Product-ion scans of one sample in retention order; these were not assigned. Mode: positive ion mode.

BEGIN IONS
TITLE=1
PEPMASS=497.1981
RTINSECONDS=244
259.098 6
261.110 100
262.114 13
377.158 5
437.174 5
497.204 19
END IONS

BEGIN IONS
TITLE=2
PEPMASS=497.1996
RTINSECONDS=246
117.067 11
118.919 4
133.068 4
157.097 7
175.110 17
176.117 6
177.088 4
178.129 5
219.113 4
236.139 8
259.095 79
260.100 22
261.110 90
262.116 14
289.029 5
291.132 6
299.155 5
315.214 4
317.140 5
318.088 4
349.970 4
378.156 4
437.181 30
438.177 11
494.297 4
495.189 6
495.217 5
497.201 100
END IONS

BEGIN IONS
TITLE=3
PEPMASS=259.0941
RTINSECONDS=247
259.094 100
END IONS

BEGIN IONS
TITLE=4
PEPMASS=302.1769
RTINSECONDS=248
83.086 13
86.096 7
112.078 9
123.045 16
128.103 7
136.078 11
152.956 6
153.050 9
164.102 8
169.068 12
171.080 9
176.152 7
178.125 7
179.128 9
180.135 9
215.020 10
218.106 7
221.059 11
233.095 8
237.174 9
238.191 7
247.165 8
261.085 7
267.169 7
292.193 7
297.085 9
300.150 11
302.174 100
END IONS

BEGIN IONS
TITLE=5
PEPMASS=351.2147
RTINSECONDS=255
91.056 4
123.118 3
149.050 4
151.094 4
161.056 4
169.060 4
177.120 6
178.060 4
185.051 4
189.052 4
199.043 4
207.099 4
254.117 5
268.199 7
282.068 4
287.116 4
292.149 4
306.744 4
331.165 4
331.216 4
332.179 4
333.055 5
335.252 6
336.024 4
342.920 4
348.100 6
349.201 7
351.212 100
END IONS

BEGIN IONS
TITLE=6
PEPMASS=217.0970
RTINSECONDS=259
104.976 6
105.020 6
105.035 18
112.987 4
125.089 6
125.999 4
129.959 4
141.049 5
147.113 5
149.004 6
151.934 3
154.939 5
157.029 5
157.967 7
181.124 6
185.086 6
186.115 7
190.123 5
191.025 4
191.997 4
195.052 11
198.060 8
199.096 4
204.054 8
207.104 7
215.032 7
215.082 7
217.100 100
END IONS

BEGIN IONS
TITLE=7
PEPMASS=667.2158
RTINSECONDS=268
337.106 37
338.105 7
353.100 100
354.103 19
END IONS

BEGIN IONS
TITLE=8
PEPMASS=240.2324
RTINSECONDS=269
83.086 5
84.959 5
86.105 4
95.084 5
105.032 42
121.032 5
121.105 5
133.100 10
163.074 100
164.063 8
164.080 14
177.164 5
197.012 4
217.085 9
217.745 5
221.152 4
240.236 76
END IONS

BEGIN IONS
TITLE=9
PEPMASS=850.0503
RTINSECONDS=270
117.072 8
133.093 4
139.112 4
208.134 5
212.915 6
232.119 4
235.132 4
264.823 5
299.923 5
313.096 5
429.963 6
437.264 5
451.948 4
485.277 5
546.955 4
583.974 6
585.339 5
675.976 12
676.973 4
698.047 5
807.933 4
808.002 100
809.006 16
810.007 4
830.323 4
850.046 32
END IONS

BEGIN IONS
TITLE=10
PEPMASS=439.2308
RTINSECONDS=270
85.065 9
109.069 8
119.087 7
123.039 7
126.063 8
135.078 13
162.126 8
163.072 14
185.147 15
214.979 8
235.059 7
235.162 12
250.177 8
251.142 14
254.177 7
258.130 11
268.939 8
276.136 9
277.135 7
287.042 7
323.259 8
381.189 12
406.190 8
418.267 9
424.472 9
437.260 15
437.304 8
439.229 100
END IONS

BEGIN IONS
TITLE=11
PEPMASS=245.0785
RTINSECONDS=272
99.042 5
105.032 5
121.027 8
124.086 5
127.081 10
145.014 12
184.075 7
187.004 5
191.021 8
203.048 11
209.127 7
214.054 5
216.967 6
220.006 6
223.112 9
227.089 6
231.002 5
245.078 100
END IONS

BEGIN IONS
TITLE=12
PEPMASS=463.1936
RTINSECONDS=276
118.087 4
126.026 3
131.049 3
133.062 4
145.097 3
149.121 4
153.125 3
165.094 5
166.865 3
171.097 3
181.071 3
225.105 4
233.079 5
237.082 5
252.784 4
269.210 4
290.184 4
291.094 4
347.113 11
367.277 3
380.135 3
385.139 4
414.296 3
427.263 3
434.226 4
460.278 4
461.250 8
463.195 100
END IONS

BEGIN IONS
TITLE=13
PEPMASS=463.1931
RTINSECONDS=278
91.055 2
97.102 2
116.071 2
125.095 2
137.087 2
149.048 2
155.106 2
189.174 3
196.084 2
202.075 2
215.024 2
221.146 2
234.079 4
256.135 2
275.022 3
291.131 2
328.129 2
347.045 2
347.112 12
348.127 2
365.075 2
403.198 2
405.052 2
405.178 2
446.694 2
461.218 4
461.264 4
463.193 100
END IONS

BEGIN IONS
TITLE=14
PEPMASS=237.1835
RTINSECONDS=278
79.973 11
93.075 12
105.032 27
107.083 9
109.100 8
115.076 10
123.114 8
126.102 10
127.111 7
139.117 6
140.081 8
144.108 6
151.114 22
152.119 8
154.946 6
155.106 14
160.091 16
163.077 100
181.088 6
195.111 6
198.015 9
205.005 6
209.948 6
219.130 8
219.171 6
231.058 8
237.187 15
END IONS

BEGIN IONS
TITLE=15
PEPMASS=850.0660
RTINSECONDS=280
99.043 5
177.089 4
193.129 6
237.982 4
245.940 6
250.176 5
289.183 6
299.926 5
303.112 4
353.193 5
359.944 6
431.945 4
543.959 6
564.943 4
642.099 6
674.566 4
675.984 11
687.349 4
693.998 6
750.258 4
805.393 4
808.002 100
809.000 29
809.985 5
END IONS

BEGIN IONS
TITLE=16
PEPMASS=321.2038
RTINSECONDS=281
121.097 5
132.971 4
149.060 6
157.087 4
175.144 4
197.231 4
201.049 7
202.997 4
215.079 4
221.037 4
221.077 6
235.165 5
242.153 4
246.994 4
260.071 4
261.108 4
263.075 4
273.062 5
275.066 5
278.166 5
287.153 8
299.155 6
309.064 4
312.285 6
313.102 4
319.150 5
319.188 28
321.202 100
END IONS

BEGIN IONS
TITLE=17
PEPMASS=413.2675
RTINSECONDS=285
82.074 8
84.079 7
101.074 8
107.046 8
107.084 8
132.107 8
149.059 13
183.141 13
200.120 10
207.137 7
209.080 16
225.048 9
233.073 8
271.226 11
277.150 11
283.188 11
297.078 10
299.078 12
301.212 9
335.160 8
345.255 7
351.217 7
353.208 9
359.222 9
377.267 8
394.326 7
411.228 9
413.262 100
END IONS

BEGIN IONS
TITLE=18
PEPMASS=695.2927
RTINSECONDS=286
116.065 6
147.083 6
169.104 8
170.104 4
180.076 4
229.055 4
253.157 5
254.163 11
316.161 4
335.088 7
351.216 5
371.214 9
379.209 8
380.182 4
381.187 4
398.435 5
467.072 4
470.352 8
490.174 5
543.103 4
567.497 4
575.252 12
576.265 4
635.273 28
636.277 10
692.426 5
693.377 5
695.285 100
END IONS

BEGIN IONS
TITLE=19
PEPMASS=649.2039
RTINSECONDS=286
335.090 23
337.105 100
338.107 14
END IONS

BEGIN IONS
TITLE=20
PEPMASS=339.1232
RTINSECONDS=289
147.045 15
177.056 15
255.102 11
337.059 6
337.105 100
339.122 24
END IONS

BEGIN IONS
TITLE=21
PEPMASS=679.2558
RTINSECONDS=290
133.992 5
185.129 4
337.106 42
338.101 6
339.119 4
365.135 100
366.143 20
END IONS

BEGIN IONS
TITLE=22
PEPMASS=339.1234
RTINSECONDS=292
145.031 4
147.044 26
177.055 9
255.101 16
256.105 4
337.104 100
339.119 23
END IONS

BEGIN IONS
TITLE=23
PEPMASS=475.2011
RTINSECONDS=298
81.947 11
89.061 14
95.086 10
105.033 19
117.094 20
141.051 13
149.020 28
149.058 88
150.061 12
163.075 100
164.078 21
167.032 10
216.037 10
221.073 11
237.074 12
238.233 10
241.125 13
247.085 17
301.147 12
397.201 10
413.738 13
415.186 17
445.222 12
472.256 15
472.760 10
473.301 15
473.357 12
475.208 35
END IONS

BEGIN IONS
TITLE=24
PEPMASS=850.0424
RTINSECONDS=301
123.085 4
175.991 7
201.130 5
204.084 6
229.125 4
236.954 4
237.112 4
237.954 5
245.934 4
246.926 5
331.227 5
431.944 5
451.957 6
555.038 4
583.979 5
655.966 5
665.078 4
675.985 16
690.286 5
695.989 5
806.734 4
807.820 6
807.998 100
808.914 9
809.001 11
810.002 12
846.081 5
850.051 45
END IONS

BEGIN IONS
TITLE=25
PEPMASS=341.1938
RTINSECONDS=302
81.072 12
85.060 7
96.090 6
105.036 16
107.086 6
111.078 6
112.082 7
113.092 6
125.095 7
128.944 7
135.075 9
141.020 6
145.010 7
163.075 100
164.078 7
169.040 7
201.123 8
226.147 8
233.069 7
234.108 7
236.097 7
247.233 8
259.039 7
269.144 11
271.127 7
310.716 8
339.111 18
341.194 57
END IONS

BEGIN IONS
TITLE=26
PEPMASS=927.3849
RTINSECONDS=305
197.132 4
247.932 7
248.912 6
305.191 4
321.928 6
566.975 5
567.256 5
627.286 7
628.276 4
677.981 6
678.971 7
679.972 5
687.302 6
747.321 4
789.990 5
790.991 8
807.342 8
867.364 16
868.363 10
922.908 4
923.011 100
924.012 41
925.007 4
927.386 82
END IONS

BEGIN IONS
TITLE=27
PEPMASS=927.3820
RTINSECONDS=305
321.936 4
565.963 5
566.956 5
567.251 7
627.279 5
678.975 4
687.291 4
790.991 8
791.992 4
807.342 7
867.363 24
868.363 4
869.366 4
923.012 89
924.017 25
925.020 8
927.383 100
END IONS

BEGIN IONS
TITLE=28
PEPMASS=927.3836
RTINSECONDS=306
143.085 3
247.930 3
305.190 5
321.928 3
365.213 5
425.234 3
627.275 9
628.283 3
677.979 3
678.976 5
687.295 4
747.325 3
790.998 3
807.344 9
808.345 4
867.359 20
868.379 6
869.369 3
922.875 3
923.013 66
924.016 31
925.011 5
927.386 100
END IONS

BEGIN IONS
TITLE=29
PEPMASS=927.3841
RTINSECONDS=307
181.101 4
245.938 4
305.192 4
319.930 5
321.931 5
341.941 4
425.236 4
567.262 5
677.976 4
678.978 6
687.299 5
747.336 4
790.987 11
807.348 10
808.338 6
867.363 22
868.366 10
869.376 4
923.012 94
924.015 35
925.021 7
927.388 100
END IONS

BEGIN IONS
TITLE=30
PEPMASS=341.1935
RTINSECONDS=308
87.072 5
95.048 8
101.058 6
104.106 6
105.035 9
128.068 6
131.083 5
144.096 6
149.140 4
163.074 74
164.082 5
167.049 5
169.088 4
179.176 4
196.044 4
196.080 4
211.064 4
232.113 6
245.193 6
269.129 7
289.176 5
290.195 7
303.092 4
308.002 5
318.691 4
339.116 19
339.158 6
341.194 100
END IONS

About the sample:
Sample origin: Homo sapiens
Acquired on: maXis
Run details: material: feces
Study: Danone fermentation study
Tags: fecal, fermentation, fermented foods
